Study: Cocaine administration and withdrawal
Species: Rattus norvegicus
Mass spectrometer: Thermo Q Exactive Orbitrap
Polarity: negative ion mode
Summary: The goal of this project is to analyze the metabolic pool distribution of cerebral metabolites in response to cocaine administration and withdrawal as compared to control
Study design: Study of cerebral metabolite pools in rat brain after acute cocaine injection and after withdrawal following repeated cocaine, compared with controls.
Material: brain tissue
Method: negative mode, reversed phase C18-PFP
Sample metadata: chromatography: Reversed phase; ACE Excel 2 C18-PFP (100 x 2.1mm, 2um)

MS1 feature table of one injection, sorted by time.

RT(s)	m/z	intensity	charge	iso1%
35	103.0	4.4e4	1	8
35	259.0	2.0e5	1	9
35	356.9	1.8e5	-	-
35	129.0	1.7e5	1	11
35	133.0	1.5e5	1	7
35	440.8	1.1e5	-	-
35	431.0	1.1e5	-	-
35	528.7	4.3e4	-	-
36	147.0	1.4e6	1	5
36	96.9	9.1e5	-	-
36	171.0	8.0e5	1	4
36	269.0	6.3e5	1	4
36	292.9	5.3e5	-	-
36	366.8	5.3e5	1	4
36	117.0	3.3e5	1	6
36	343.0	1.9e5	1	12
36	390.8	1.8e5	1	3
36	145.0	1.7e5	-	-
36	397.9	1.4e5	1	28
36	454.7	1.1e5	-	-
36	464.6	8.7e4	1	7
36	101.0	6.9e4	-	-
36	495.7	5.8e4	1	18
36	387.0	5.8e4	-	-
36	115.0	4.5e4	-	-
36	177.0	4.1e4	-	-
36	488.4	4.0e4	-	-
36	300.1	1.9e5	1	13
36	174.0	9.3e4	-	-
36	472.0	7.4e4	-	-
36	531.6	6.2e4	-	-
36	87.0	4.1e4	-	-
36	440.3	4.1e4	-	-
37	238.0	1.7e5	1	6
37	188.1	1.0e5	-	-
37	335.9	7.1e4	-	-
37	317.9	5.3e4	-	-
37	574.8	5.0e4	-	-
37	504.9	4.5e4	-	-
37	672.7	4.2e4	-	-
37	244.0	4.5e5	-	-
37	140.0	3.1e5	1	2
37	132.1	1.8e5	-	-
37	157.0	9.3e4	-	-
37	281.1	7.9e4	-	-
37	128.0	7.5e4	-	-
37	427.0	6.9e4	-	-
37	420.9	6.9e4	-	-
37	289.1	6.3e4	-	-
37	561.9	5.8e4	-	-
37	241.1	4.9e4	-	-
37	519.0	4.7e4	-	-
37	567.6	4.3e4	-	-
37	146.0	2.5e6	-	-
37	333.1	2.3e6	1	11
37	258.1	2.1e5	-	-
37	329.0	1.5e5	-	-
37	102.0	1.4e5	-	-
37	469.9	1.4e5	-	-
37	286.9	1.1e5	-	-
37	475.9	7.6e4	1	40
37	323.1	7.4e4	-	-
37	658.8	5.3e4	1	60
37	463.9	4.7e4	-	-
37	193.1	4.3e4	-	-
38	195.1	1.3e6	1	8
38	218.0	1.8e5	1	6
38	308.2	7.4e4	-	-
38	201.0	4.0e4	-	-
38	165.0	3.1e5	-	-
38	135.0	2.0e5	-	-
38	309.1	4.8e4	-	-
39	282.1	4.0e4	-	-
39	104.0	2.3e5	-	-
39	245.0	1.9e5	1	16
39	236.1	9.0e4	-	-
39	131.1	6.9e4	-	-
39	224.0	6.1e4	-	-
39	208.0	5.8e4	-	-
39	251.0	5.0e4	-	-
39	383.0	4.6e4	1	36
39	89.0	7.6e5	-	-
39	124.0	4.5e5	-	-
39	266.8	8.1e4	-	-
39	335.9	7.8e4	-	-
39	606.1	6.9e4	-	-
39	445.2	5.3e4	-	-
39	313.9	5.2e4	-	-
39	228.9	5.1e4	-	-
39	188.1	4.6e4	-	-
39	472.9	4.2e4	1	50
40	214.1	9.2e5	1	8
40	145.0	2.8e5	-	-
40	88.0	2.6e5	-	-
40	401.0	1.1e5	1	34
40	311.1	6.3e4	-	-
40	260.9	6.1e4	-	-
40	291.1	5.5e4	-	-
40	284.1	4.9e4	-	-
40	504.9	4.1e4	1	52
